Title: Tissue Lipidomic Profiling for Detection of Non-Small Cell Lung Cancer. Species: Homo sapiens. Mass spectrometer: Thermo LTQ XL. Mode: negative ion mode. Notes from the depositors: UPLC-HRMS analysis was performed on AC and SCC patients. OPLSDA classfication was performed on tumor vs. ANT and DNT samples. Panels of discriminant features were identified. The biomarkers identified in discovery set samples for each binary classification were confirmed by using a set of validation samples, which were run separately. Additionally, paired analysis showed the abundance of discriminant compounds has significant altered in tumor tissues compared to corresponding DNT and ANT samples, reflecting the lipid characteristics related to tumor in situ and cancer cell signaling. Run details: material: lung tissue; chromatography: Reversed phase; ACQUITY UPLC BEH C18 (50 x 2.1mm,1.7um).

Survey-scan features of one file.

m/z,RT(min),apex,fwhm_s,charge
310.1317,14.91,6.2e4,23,-
447.0704,14.91,5.6e4,21,-
190.8875,14.91,5.5e4,24,-
132.9223,14.91,4.9e4,13,-
156.9800,14.91,4.7e4,27,-
244.0673,14.93,3.3e5,24,-
694.6718,14.93,9.4e4,6,-
135.0552,14.93,8.9e4,93,-
241.0927,14.93,7.1e4,58,-
215.9933,14.93,6.8e4,33,-
407.1692,14.93,6.0e4,26,-
275.0401,14.93,5.6e4,16,-
208.0622,14.93,5.2e4,24,-
211.8820,14.93,4.9e4,13,-
158.8921,14.93,4.8e4,26,-
168.8353,14.95,4.4e5,13,-
172.8293,14.95,3.4e5,10,-
724.6828,14.95,2.4e5,9,1
262.7689,14.95,2.1e5,10,-
260.7718,14.95,1.7e5,12,-
355.9526,14.95,1.2e5,24,-
264.7667,14.95,1.1e5,9,-
840.6861,14.95,7.9e4,8,-
255.9293,14.95,6.4e4,29,-
176.8253,14.95,6.2e4,13,-
736.1379,14.95,5.8e4,9,-
369.1213,14.95,5.7e4,34,-
197.8073,14.97,3.7e5,5,-
195.8103,14.97,3.5e5,5,-
199.8044,14.97,2.6e5,5,-
305.9369,14.97,1.8e5,6,-
465.9741,14.97,1.7e5,6,-
269.9601,14.97,1.6e5,6,-
307.9339,14.97,1.4e5,6,-
160.8410,14.97,1.0e5,6,-
467.9713,14.97,9.3e4,7,-
278.0930,14.97,8.8e4,16,-
162.8381,14.97,8.7e4,6,-
429.9975,14.97,8.7e4,26,-
168.0558,14.97,7.6e4,104,-
862.6838,14.97,6.4e4,9,1
512.9904,14.97,6.0e4,8,-
196.0509,14.97,5.0e4,52,-
179.8561,14.97,4.6e4,32,-
531.1741,14.99,5.8e5,46,1
134.8935,14.99,3.9e5,14,-
139.0059,14.99,2.8e5,25,-
530.1778,14.99,1.7e5,13,-
206.8502,14.99,1.2e5,6,-
518.9894,14.99,1.2e5,8,-
211.8498,14.99,7.8e4,8,-
517.9902,14.99,6.5e4,10,-
280.9971,14.99,6.1e4,26,-
768.7088,14.99,5.7e4,8,-
514.9898,14.99,4.8e4,5,-
481.1235,15.01,2.0e5,8,-
1013.7809,15.01,8.3e4,8,1
1039.7960,15.01,7.5e4,8,1
229.9156,15.01,6.2e4,102,-
421.2270,15.01,5.4e4,56,-
421.0356,15.01,5.1e4,13,-
154.9976,15.03,7.2e4,6,-
279.0530,15.03,4.8e4,34,-
231.9314,15.05,5.6e5,61,-
325.1845,15.05,1.3e5,52,-
710.4723,15.05,9.7e4,8,-
311.1689,15.05,6.8e4,68,-
232.9312,15.05,6.7e4,61,-
226.8300,15.06,1.4e5,34,-
985.5788,15.06,4.6e4,12,2
723.4799,15.08,4.9e5,7,2
814.5201,15.08,1.1e5,14,2
215.8372,15.08,9.4e4,75,-
131.0353,15.08,8.4e4,11,-
894.5381,15.10,1.3e5,15,2
710.9740,15.10,8.7e4,9,-
311.2020,15.12,4.9e4,55,-
659.6357,15.14,4.9e4,21,1
368.2679,15.14,4.6e4,29,-
1066.0987,15.16,6.7e4,14,-
436.0316,15.16,5.4e4,30,-
381.0856,15.18,2.2e5,55,1
325.0778,15.20,1.0e5,51,-
224.0232,15.22,8.5e4,32,-
181.0793,15.24,1.0e5,15,-
736.4871,15.28,1.0e5,16,2
294.1792,15.28,9.2e4,85,-
711.4795,15.28,8.6e4,13,-
724.4871,15.30,3.0e5,12,2
882.5364,15.30,4.9e4,20,-
439.0760,15.32,4.1e5,37,1
181.0623,15.32,9.8e4,25,-
986.5847,15.32,6.1e4,30,2
752.7143,15.32,5.1e4,7,-
815.5268,15.34,1.2e5,21,2
711.9811,15.34,6.6e4,19,-
138.9695,15.34,6.4e4,40,-
907.0696,15.34,5.8e4,15,-
895.5448,15.36,1.3e5,23,2
541.1222,15.36,5.7e4,15,-
908.5520,15.38,5.2e4,19,-
796.7407,15.38,4.8e4,12,-
134.8935,15.40,2.4e5,25,-
313.2388,15.40,6.1e4,42,-
468.1362,15.42,6.7e4,29,-
221.1542,15.42,6.3e4,64,-
293.1758,15.43,4.5e5,348,-
236.1051,15.45,1.0e5,72,-
131.0352,15.45,9.4e4,15,-
145.0508,15.45,9.3e4,14,-
431.1047,15.45,5.0e4,36,-
829.0366,15.45,4.6e4,12,2
1066.6031,15.47,7.9e4,33,2
909.0551,15.47,7.4e4,18,-
737.9972,15.49,8.8e4,16,-
906.5670,15.49,5.6e4,26,-
681.3171,15.51,1.8e5,30,1
653.2849,15.51,9.1e4,19,-
659.0873,15.51,7.0e4,22,-
438.0924,15.51,6.9e4,48,-
804.0288,15.51,5.9e4,7,-
321.2107,15.51,4.7e4,9,-
725.4947,15.53,2.8e5,9,2
897.0552,15.53,1.5e5,20,2
816.5347,15.53,1.5e5,13,2
667.3014,15.53,1.4e5,29,-
1067.6104,15.53,1.1e5,7,2
907.5751,15.53,7.6e4,15,2
1117.8662,15.53,7.0e4,7,-
712.4867,15.55,7.5e4,15,2
987.5913,15.55,6.2e4,21,-
883.5453,15.55,5.0e4,21,2
738.5016,15.57,8.5e4,9,-
910.0628,15.57,5.6e4,13,-
201.1126,15.59,4.9e4,37,-
185.0816,15.61,5.5e4,24,-
145.0506,15.63,9.1e4,10,-
179.8560,15.63,6.6e4,28,-
187.0505,15.63,4.8e4,8,-
182.8558,15.65,1.1e5,35,-
174.8277,15.65,9.3e4,6,-
309.1743,15.65,7.6e4,57,-
375.0215,15.65,5.6e4,50,-
668.3048,15.65,5.3e4,32,-
518.9893,15.67,2.6e5,26,1
177.8591,15.67,2.0e5,42,-
437.0973,15.67,1.5e5,28,-
517.9902,15.67,1.3e5,22,-
482.1274,15.67,1.0e5,28,-
307.0671,15.67,5.7e4,51,-
353.2007,15.67,5.5e4,52,-
196.0508,15.67,4.8e4,16,-
139.0058,15.69,3.4e5,27,-
516.9886,15.69,1.9e5,28,-
896.5520,15.69,1.8e5,20,-
515.9898,15.69,1.8e5,24,-
512.9907,15.69,1.5e5,33,-
441.0343,15.69,1.2e5,24,-
814.5188,15.69,1.1e5,14,2
514.9889,15.69,9.3e4,29,-
894.5375,15.69,8.3e4,12,-
213.0412,15.69,5.1e4,9,-
411.0730,15.69,4.7e4,17,-
126.0184,15.69,4.7e4,62,-
153.0295,15.69,4.7e4,7,-
530.1777,15.71,3.9e5,16,-
174.8601,15.71,2.1e5,38,-
136.8905,15.71,1.5e5,34,-
111.0074,15.71,1.4e5,55,-
421.0355,15.71,1.4e5,19,-
278.0931,15.71,1.3e5,19,-
280.9971,15.71,1.1e5,27,-
721.2402,15.71,7.0e4,20,-
235.0623,15.71,7.0e4,38,-
204.0296,15.71,5.9e4,29,-
151.0390,15.71,5.4e4,26,-
651.2914,15.71,5.2e4,27,-
337.2058,15.71,4.6e4,47,-
134.8934,15.73,3.7e5,10,-
723.4793,15.73,1.1e5,15,-
635.2957,15.73,1.0e5,38,-
739.0054,15.73,8.4e4,8,-
219.8780,15.73,8.2e4,6,-
381.0988,15.73,7.1e4,38,-
265.0736,15.73,6.3e4,10,-
1066.0992,15.73,5.9e4,15,-
158.8850,15.73,5.8e4,14,-
379.1225,15.73,5.6e4,8,-
177.0398,15.73,5.5e4,61,-
196.8538,15.73,5.3e4,28,-
151.0502,15.73,4.8e4,57,-
144.9223,15.73,4.6e4,17,-
481.1235,15.75,5.1e5,27,-
187.9411,15.75,3.8e5,64,-
373.1415,15.75,3.0e5,32,1
129.0181,15.75,2.8e5,38,-
607.2650,15.75,1.4e5,40,-
726.4995,15.75,1.2e5,19,2
817.5406,15.75,8.1e4,15,-
898.0638,15.75,7.4e4,9,-
